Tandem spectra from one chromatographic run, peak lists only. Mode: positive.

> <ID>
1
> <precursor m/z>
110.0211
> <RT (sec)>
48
1. 80.783; 0.04
2. 81.522; 0.24
3. 89.508; 0.88
4. 98.689; 0.06
5. 99.448; 0.06
6. 110.021; 1.00

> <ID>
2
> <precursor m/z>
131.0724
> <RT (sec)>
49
1. 86.096; 0.35
2. 97.955; 0.24
3. 113.062; 0.80
4. 131.070; 1.00

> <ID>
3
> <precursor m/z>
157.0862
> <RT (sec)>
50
1. 110.072; 0.17
2. 114.999; 0.10
3. 139.002; 0.22
4. 140.000; 0.15
5. 157.083; 1.00

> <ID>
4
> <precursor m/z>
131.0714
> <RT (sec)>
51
1. 86.101; 0.26
2. 113.063; 0.26
3. 113.963; 0.73
4. 131.068; 1.00

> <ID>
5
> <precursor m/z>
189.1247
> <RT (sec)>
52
1. 102.052; 0.27
2. 116.045; 0.13
3. 121.063; 0.04
4. 130.975; 0.20
5. 132.099; 0.63
6. 143.118; 1.00
7. 144.121; 0.34
8. 171.110; 0.10
9. 172.038; 0.12
10. 172.988; 0.17
11. 189.127; 0.87

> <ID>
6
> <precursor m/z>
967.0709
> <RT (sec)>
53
1. 207.136; 0.03
2. 229.132; 0.03
3. 342.928; 0.03
4. 365.796; 0.04
5. 565.961; 0.04
6. 674.901; 0.03
7. 677.959; 0.05
8. 789.996; 0.08
9. 831.929; 0.03
10. 922.012; 1.00
11. 923.013; 0.29
12. 923.261; 0.04
13. 924.007; 0.10
14. 925.002; 0.04

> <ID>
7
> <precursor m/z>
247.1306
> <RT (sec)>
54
1. 88.037; 0.25
2. 132.103; 0.30
3. 166.086; 0.25
4. 187.104; 0.16
5. 201.121; 1.00
6. 202.199; 0.27
7. 211.101; 0.11
8. 212.096; 0.53
9. 229.120; 0.24

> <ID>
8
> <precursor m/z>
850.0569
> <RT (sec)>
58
1. 228.122; 0.21
2. 229.158; 0.15
3. 230.922; 0.09
4. 271.921; 0.09
5. 317.937; 0.12
6. 416.255; 0.08
7. 444.996; 0.10
8. 451.940; 0.09
9. 464.725; 0.11
10. 543.922; 0.08
11. 644.039; 0.07
12. 696.007; 0.12
13. 807.998; 1.00
14. 850.049; 0.24

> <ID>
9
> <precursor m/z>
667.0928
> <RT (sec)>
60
1. 227.927; 0.10
2. 260.055; 0.09
3. 267.945; 0.09
4. 288.936; 0.08
5. 310.991; 0.07
6. 331.957; 0.11
7. 353.950; 0.09
8. 475.985; 0.07
9. 540.011; 0.07
10. 595.113; 0.10
11. 619.966; 0.09
12. 622.040; 1.00
13. 623.023; 0.10
14. 624.064; 0.07

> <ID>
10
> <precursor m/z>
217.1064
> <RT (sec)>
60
1. 83.090; 0.04
2. 133.929; 0.15
3. 155.077; 0.10
4. 170.045; 0.15
5. 176.931; 0.14
6. 197.992; 0.12
7. 217.107; 1.00

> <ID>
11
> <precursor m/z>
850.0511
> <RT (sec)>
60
1. 173.989; 0.17
2. 206.141; 0.13
3. 215.970; 0.15
4. 228.124; 0.25
5. 229.125; 0.18
6. 299.934; 0.16
7. 357.014; 0.16
8. 644.105; 0.13
9. 670.826; 0.14
10. 675.982; 0.47
11. 692.907; 0.14
12. 787.999; 0.13
13. 808.001; 1.00
14. 809.016; 0.26

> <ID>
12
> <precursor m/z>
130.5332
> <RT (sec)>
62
1. 85.031; 0.54
2. 95.064; 0.35
3. 113.059; 0.92
4. 113.964; 1.00
5. 114.058; 0.14

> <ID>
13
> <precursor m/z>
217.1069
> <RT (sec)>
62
1. 80.946; 0.24
2. 157.053; 0.08
3. 171.079; 0.30
4. 180.231; 0.05
5. 194.940; 0.22
6. 217.104; 1.00

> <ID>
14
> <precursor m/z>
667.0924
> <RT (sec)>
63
1. 188.068; 0.05
2. 242.984; 0.05
3. 335.143; 0.05
4. 351.990; 0.04
5. 393.971; 0.16
6. 433.980; 0.05
7. 456.004; 0.06
8. 464.152; 0.05
9. 468.077; 0.04
10. 477.991; 0.06
11. 540.001; 0.05
12. 559.006; 0.06
13. 622.032; 1.00
14. 623.035; 0.13

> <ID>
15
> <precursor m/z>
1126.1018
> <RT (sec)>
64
1. 188.070; 0.64
2. 205.096; 1.00
3. 206.102; 0.12
4. 251.140; 0.07
5. 328.127; 0.05
6. 486.087; 0.04
7. 512.766; 0.05
8. 545.943; 0.04
9. 786.027; 0.04
10. 817.399; 0.06
11. 829.000; 0.07
12. 886.904; 0.05
13. 922.025; 0.39
14. 923.013; 0.11

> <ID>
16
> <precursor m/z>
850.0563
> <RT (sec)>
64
1. 228.118; 0.16
2. 257.161; 0.15
3. 297.936; 0.14
4. 523.956; 0.17
5. 632.979; 0.18
6. 650.778; 0.13
7. 677.002; 0.12
8. 783.072; 0.14
9. 808.001; 1.00
10. 808.998; 0.19
11. 809.222; 0.14
12. 810.039; 0.12
13. 819.118; 0.13
14. 850.049; 0.28

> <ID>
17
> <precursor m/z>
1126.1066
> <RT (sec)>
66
1. 188.069; 0.34
2. 205.098; 1.00
3. 205.139; 0.09
4. 206.101; 0.12
5. 321.935; 0.09
6. 674.845; 0.06
7. 789.994; 0.07
8. 848.965; 0.05
9. 919.639; 0.05
10. 922.016; 0.40
11. 922.097; 0.07
12. 922.183; 0.07
13. 923.024; 0.11
14. 924.012; 0.06

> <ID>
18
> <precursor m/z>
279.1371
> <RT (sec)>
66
1. 116.070; 1.00
2. 136.081; 0.18
3. 208.105; 0.25
4. 214.155; 0.15
5. 243.040; 0.39

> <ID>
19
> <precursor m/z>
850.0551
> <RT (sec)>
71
1. 238.969; 0.14
2. 248.919; 0.17
3. 299.923; 0.15
4. 514.840; 0.15
5. 529.937; 0.15
6. 543.950; 0.33
7. 623.148; 0.13
8. 660.201; 0.16
9. 675.971; 0.21
10. 756.926; 0.16
11. 807.999; 1.00
12. 809.003; 0.36
13. 809.986; 0.18
14. 850.049; 0.44

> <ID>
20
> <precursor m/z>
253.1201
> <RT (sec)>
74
1. 125.137; 0.18
2. 166.083; 0.20
3. 167.089; 0.23
4. 193.903; 0.21
5. 198.123; 0.29
6. 206.137; 0.55
7. 219.120; 0.25
8. 253.116; 1.00

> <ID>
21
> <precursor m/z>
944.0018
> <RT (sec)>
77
1. 118.087; 1.00
2. 189.077; 0.67
3. 249.059; 0.60
4. 277.967; 0.74
5. 518.852; 0.51
6. 527.094; 0.84
7. 541.045; 0.78
8. 583.923; 0.79
9. 614.999; 0.71
10. 680.609; 0.55
11. 736.846; 0.60
12. 740.157; 0.70
13. 797.432; 0.73
14. 806.440; 0.65

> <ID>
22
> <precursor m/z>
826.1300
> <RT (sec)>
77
1. 188.070; 0.28
2. 205.099; 0.09
3. 269.933; 0.10
4. 274.929; 0.14
5. 362.939; 0.09
6. 424.962; 0.14
7. 436.738; 0.10
8. 475.983; 0.09
9. 498.955; 0.09
10. 558.018; 0.07
11. 596.892; 0.21
12. 622.022; 1.00
13. 623.020; 0.16
14. 823.012; 0.12

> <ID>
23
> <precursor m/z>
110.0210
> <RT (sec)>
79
1. 87.004; 1.00
2. 95.952; 0.36
3. 102.035; 0.11
4. 110.023; 0.91

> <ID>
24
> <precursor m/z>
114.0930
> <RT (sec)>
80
1. 113.014; 0.04
2. 113.964; 0.14
3. 114.093; 1.00

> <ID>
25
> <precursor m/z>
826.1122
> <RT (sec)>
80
1. 205.093; 0.20
2. 206.096; 0.17
3. 286.095; 0.14
4. 346.949; 0.20
5. 411.950; 0.14
6. 432.169; 0.11
7. 440.982; 0.21
8. 466.004; 0.17
9. 474.720; 0.21
10. 622.031; 1.00
11. 623.045; 0.22
12. 663.015; 0.12
13. 682.066; 0.11
14. 700.036; 0.12

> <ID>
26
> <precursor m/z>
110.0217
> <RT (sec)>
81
1. 82.022; 0.65
2. 90.005; 0.38
3. 99.015; 1.00

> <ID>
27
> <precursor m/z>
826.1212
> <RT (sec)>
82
1. 188.071; 0.35
2. 205.098; 0.18
3. 206.103; 0.27
4. 418.958; 0.21
5. 433.051; 0.18
6. 502.868; 0.21
7. 522.078; 0.15
8. 526.921; 0.20
9. 540.003; 0.20
10. 558.016; 0.27
11. 619.015; 0.15
12. 622.034; 1.00
13. 623.027; 0.15
14. 778.811; 0.16

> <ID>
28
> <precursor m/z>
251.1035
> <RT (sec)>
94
1. 113.131; 0.16
2. 146.064; 0.26
3. 192.073; 0.15
4. 204.102; 0.22
5. 206.137; 0.66
6. 251.100; 1.00

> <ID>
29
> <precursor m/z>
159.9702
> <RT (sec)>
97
1. 97.971; 0.20
2. 98.974; 0.31
3. 113.963; 0.25
4. 141.959; 1.00
5. 147.979; 0.38

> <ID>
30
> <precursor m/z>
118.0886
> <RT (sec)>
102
1. 100.077; 0.26
2. 118.085; 1.00

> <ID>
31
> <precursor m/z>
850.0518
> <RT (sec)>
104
1. 228.116; 0.20
2. 319.929; 0.12
3. 366.147; 0.14
4. 416.930; 0.18
5. 471.968; 0.14
6. 563.954; 0.16
7. 675.989; 0.32
8. 714.498; 0.15
9. 738.723; 0.17
10. 753.832; 0.15
11. 807.910; 0.12
12. 808.005; 1.00
13. 809.022; 0.25
14. 816.821; 0.15

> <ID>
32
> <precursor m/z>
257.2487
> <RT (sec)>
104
1. 105.029; 0.03
2. 116.073; 0.17
3. 129.046; 0.04
4. 151.097; 0.14
5. 177.113; 0.12
6. 205.211; 0.07
7. 219.828; 0.14
8. 235.971; 0.11
9. 239.149; 1.00
10. 257.252; 0.26

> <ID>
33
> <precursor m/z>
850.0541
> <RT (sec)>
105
1. 116.069; 0.20
2. 178.094; 0.18
3. 228.123; 0.23
4. 299.932; 0.23
5. 379.000; 0.19
6. 433.096; 0.16
7. 481.011; 0.20
8. 543.961; 0.21
9. 676.982; 0.17
10. 762.019; 0.22
11. 807.997; 1.00
12. 808.069; 0.40
13. 809.010; 0.54
14. 850.060; 0.51

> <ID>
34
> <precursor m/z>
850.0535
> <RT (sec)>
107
1. 227.924; 0.11
2. 228.128; 0.12
3. 229.118; 0.14
4. 288.003; 0.13
5. 366.150; 0.11
6. 392.936; 0.12
7. 640.118; 0.10
8. 689.229; 0.11
9. 710.079; 0.11
10. 713.845; 0.16
11. 735.802; 0.15
12. 807.999; 1.00
13. 809.001; 0.16
14. 850.046; 0.19

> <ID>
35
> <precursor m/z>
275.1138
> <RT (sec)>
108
1. 102.057; 0.13
2. 107.071; 0.06
3. 154.986; 0.08
4. 198.155; 0.07
5. 205.081; 0.07
6. 216.879; 0.09
7. 236.038; 0.03
8. 257.246; 0.15
9. 259.117; 0.12
10. 275.113; 1.00

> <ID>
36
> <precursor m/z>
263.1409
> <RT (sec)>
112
1. 120.082; 0.12
2. 222.985; 0.10
3. 236.853; 0.11
4. 245.136; 0.09
5. 261.126; 0.20
6. 263.142; 1.00

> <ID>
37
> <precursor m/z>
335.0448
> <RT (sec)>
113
1. 83.021; 0.12
2. 129.102; 0.20
3. 147.116; 0.10
4. 187.107; 0.15
5. 200.072; 0.09
6. 228.978; 0.53
7. 229.985; 0.23
8. 230.974; 0.14
9. 264.990; 0.12
10. 273.007; 1.00
11. 274.009; 0.42
12. 318.284; 0.11
13. 319.276; 0.12
14. 333.082; 0.11

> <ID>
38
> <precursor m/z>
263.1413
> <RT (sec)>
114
1. 132.100; 0.15
2. 156.078; 0.28
3. 166.083; 0.20
4. 167.136; 0.20
5. 178.989; 0.21
6. 188.080; 0.17
7. 191.070; 0.26
8. 205.095; 0.14
9. 263.138; 1.00

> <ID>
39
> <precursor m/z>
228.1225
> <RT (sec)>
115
1. 116.070; 0.99
2. 144.095; 1.00
3. 201.092; 0.26

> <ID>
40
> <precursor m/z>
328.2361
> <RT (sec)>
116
1. 133.086; 0.19
2. 172.015; 0.18
3. 178.116; 0.13
4. 213.124; 0.15
5. 215.010; 0.12
6. 239.150; 0.12
7. 247.119; 0.14
8. 283.171; 0.91
9. 283.232; 0.13
10. 284.181; 0.39
11. 285.306; 0.14
12. 306.152; 0.13
13. 309.227; 0.14
14. 328.232; 1.00

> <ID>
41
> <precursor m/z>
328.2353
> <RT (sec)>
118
1. 114.055; 0.08
2. 169.094; 0.12
3. 241.063; 0.08
4. 247.119; 0.26
5. 248.122; 0.11
6. 260.095; 0.09
7. 283.173; 1.00
8. 284.184; 0.10
9. 285.279; 0.08
10. 286.974; 0.09
11. 310.188; 0.07
12. 326.206; 0.16
13. 326.328; 0.10
14. 328.233; 0.65

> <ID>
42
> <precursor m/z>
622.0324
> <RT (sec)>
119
1. 111.069; 0.02
2. 229.918; 0.04
3. 232.927; 0.03
4. 252.933; 0.03
5. 269.935; 0.03
6. 274.936; 0.02
7. 287.946; 0.03
8. 352.959; 0.02
9. 393.972; 0.05
10. 455.985; 0.03
11. 477.988; 0.03
12. 540.007; 0.12
13. 558.011; 0.03
14. 622.028; 1.00

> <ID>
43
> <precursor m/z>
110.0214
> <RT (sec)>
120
1. 98.961; 0.20
2. 99.013; 1.00
3. 102.038; 0.55
4. 110.018; 0.76

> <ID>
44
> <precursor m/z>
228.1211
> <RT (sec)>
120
1. 113.094; 0.53
2. 185.916; 0.84
3. 211.127; 1.00

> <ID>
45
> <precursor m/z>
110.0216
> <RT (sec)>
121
1. 87.006; 0.14
2. 89.498; 0.16
3. 98.512; 1.00
4. 99.517; 0.15

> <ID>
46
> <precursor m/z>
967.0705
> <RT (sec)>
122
1. 229.013; 0.02
2. 232.919; 0.03
3. 238.955; 0.05
4. 277.892; 0.03
5. 433.942; 0.03
6. 460.713; 0.02
7. 564.957; 0.02
8. 565.954; 0.02
9. 677.975; 0.10
10. 789.995; 0.05
11. 921.884; 0.03
12. 922.013; 1.00
13. 923.009; 0.21
14. 923.992; 0.04

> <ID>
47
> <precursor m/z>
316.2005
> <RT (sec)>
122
1. 115.037; 0.25
2. 142.086; 0.31
3. 143.110; 0.34
4. 159.067; 0.62
5. 175.095; 0.49
6. 199.182; 0.30
7. 211.002; 0.33
8. 216.126; 0.53
9. 245.139; 0.32
10. 263.149; 1.00
11. 263.212; 0.34
12. 264.151; 0.63
13. 281.232; 0.24
14. 298.187; 0.33

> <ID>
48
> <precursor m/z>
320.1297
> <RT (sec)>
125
1. 110.070; 0.58
2. 135.112; 0.39
3. 143.071; 0.57
4. 159.095; 0.47
5. 188.076; 0.40
6. 198.069; 0.45
7. 205.097; 0.60
8. 261.132; 1.00
9. 275.130; 0.81
10. 302.118; 0.63
11. 303.139; 0.58
12. 303.284; 0.50
13. 304.117; 0.37
14. 318.171; 0.34

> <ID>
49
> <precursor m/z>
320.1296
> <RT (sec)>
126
1. 136.079; 0.58
2. 158.083; 0.65
3. 176.129; 0.70
4. 188.073; 0.52
5. 206.104; 0.64
6. 216.091; 0.49
7. 239.077; 0.58
8. 243.075; 0.52
9. 260.104; 0.47
10. 261.134; 1.00
11. 263.133; 0.56
12. 285.125; 0.57
13. 287.099; 0.53
14. 303.142; 0.42

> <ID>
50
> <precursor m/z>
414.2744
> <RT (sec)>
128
1. 87.056; 0.28
2. 132.132; 0.43
3. 155.087; 0.39
4. 222.125; 0.26
5. 228.122; 0.31
6. 264.863; 0.23
7. 281.100; 1.00
8. 282.099; 0.28
9. 283.051; 0.25
10. 297.268; 0.25
11. 340.232; 0.22
12. 367.931; 0.32
13. 368.195; 0.24
14. 386.219; 0.32

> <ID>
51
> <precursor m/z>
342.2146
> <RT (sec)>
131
1. 103.040; 0.13
2. 133.086; 0.08
3. 140.069; 0.10
4. 152.020; 0.09
5. 165.108; 0.10
6. 189.092; 0.09
7. 228.183; 0.10
8. 257.083; 0.08
9. 279.142; 0.11
10. 280.102; 0.09
11. 297.155; 1.00
12. 298.159; 0.10
13. 324.198; 0.20
14. 342.213; 0.82

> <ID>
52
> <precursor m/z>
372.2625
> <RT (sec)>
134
1. 99.048; 0.07
2. 116.070; 0.17
3. 133.083; 0.08
4. 159.090; 0.07
5. 160.096; 0.14
6. 195.121; 0.07
7. 251.148; 0.15
8. 264.171; 0.11
9. 327.198; 0.63
10. 328.205; 0.16
11. 354.210; 0.43
12. 355.213; 0.13
13. 357.212; 0.39
14. 372.258; 1.00

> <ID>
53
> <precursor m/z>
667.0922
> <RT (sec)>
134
1. 167.083; 0.06
2. 179.080; 0.06
3. 193.127; 0.06
4. 197.131; 0.07
5. 201.062; 0.06
6. 229.939; 0.06
7. 343.206; 0.11
8. 383.201; 0.07
9. 422.209; 0.07
10. 448.750; 0.07
11. 455.987; 0.14
12. 622.025; 1.00
13. 623.025; 0.16
14. 664.340; 0.10

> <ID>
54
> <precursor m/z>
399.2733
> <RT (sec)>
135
1. 86.093; 0.11
2. 89.065; 0.14
3. 116.033; 0.14
4. 143.117; 0.17
5. 160.097; 0.14
6. 186.129; 0.13
7. 204.095; 0.13
8. 211.125; 0.13
9. 249.162; 0.15
10. 292.164; 0.19
11. 311.130; 0.11
12. 326.211; 0.16
13. 336.198; 0.17
14. 354.209; 1.00

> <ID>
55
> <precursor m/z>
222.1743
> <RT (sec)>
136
1. 113.940; 0.09
2. 123.115; 0.57
3. 139.963; 0.07
4. 142.951; 0.09
5. 148.039; 0.12
6. 149.043; 0.09
7. 149.082; 0.22
8. 172.076; 0.19
9. 174.055; 0.21
10. 188.073; 0.08
11. 194.869; 0.09
12. 199.065; 0.09
13. 214.092; 0.15
14. 222.173; 1.00

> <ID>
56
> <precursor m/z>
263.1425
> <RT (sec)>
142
1. 116.069; 0.94
2. 118.075; 0.39
3. 120.081; 1.00
4. 154.039; 0.39
5. 160.988; 0.28
6. 187.022; 0.31

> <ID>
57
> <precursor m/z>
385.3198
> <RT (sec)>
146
1. 133.089; 0.03
2. 177.113; 0.02
3. 209.163; 0.10
4. 215.140; 0.03
5. 227.174; 0.08
6. 243.147; 0.02
7. 322.248; 0.36
8. 323.254; 0.06
9. 340.260; 1.00
10. 341.259; 0.16
11. 342.263; 0.02
12. 368.230; 0.04
13. 369.234; 0.02
14. 371.226; 0.24

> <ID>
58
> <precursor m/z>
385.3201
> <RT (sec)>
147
1. 133.088; 0.06
2. 177.114; 0.02
3. 209.165; 0.11
4. 227.174; 0.06
5. 228.173; 0.02
6. 322.247; 0.31
7. 323.256; 0.05
8. 340.257; 1.00
9. 341.263; 0.22
10. 342.259; 0.03
11. 371.229; 0.31

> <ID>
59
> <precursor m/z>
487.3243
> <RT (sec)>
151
1. 176.129; 0.06
2. 204.126; 0.15
3. 220.156; 0.05
4. 248.151; 0.17
5. 292.172; 0.08
6. 336.202; 0.07
7. 370.863; 0.05
8. 380.226; 0.04
9. 414.266; 0.08
10. 424.254; 0.12
11. 442.265; 1.00
12. 443.266; 0.13
13. 444.264; 0.04
14. 472.272; 0.05

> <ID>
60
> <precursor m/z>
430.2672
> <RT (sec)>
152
1. 103.044; 0.33
2. 120.080; 0.30
3. 175.117; 0.32
4. 226.136; 0.28
5. 228.118; 0.35
6. 249.208; 0.28
7. 276.696; 0.31
8. 385.203; 0.60
9. 405.728; 0.30
10. 412.260; 0.89
11. 413.255; 0.41
12. 415.258; 0.78
13. 421.860; 0.33
14. 430.262; 1.00

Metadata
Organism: Homo sapiens
Instrument: maXis
Preparation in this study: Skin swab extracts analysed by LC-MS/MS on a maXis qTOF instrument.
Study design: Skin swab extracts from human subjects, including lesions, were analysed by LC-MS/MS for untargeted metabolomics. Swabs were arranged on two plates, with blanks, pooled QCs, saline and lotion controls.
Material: skin swab extract
Project: skin swabs
Accession: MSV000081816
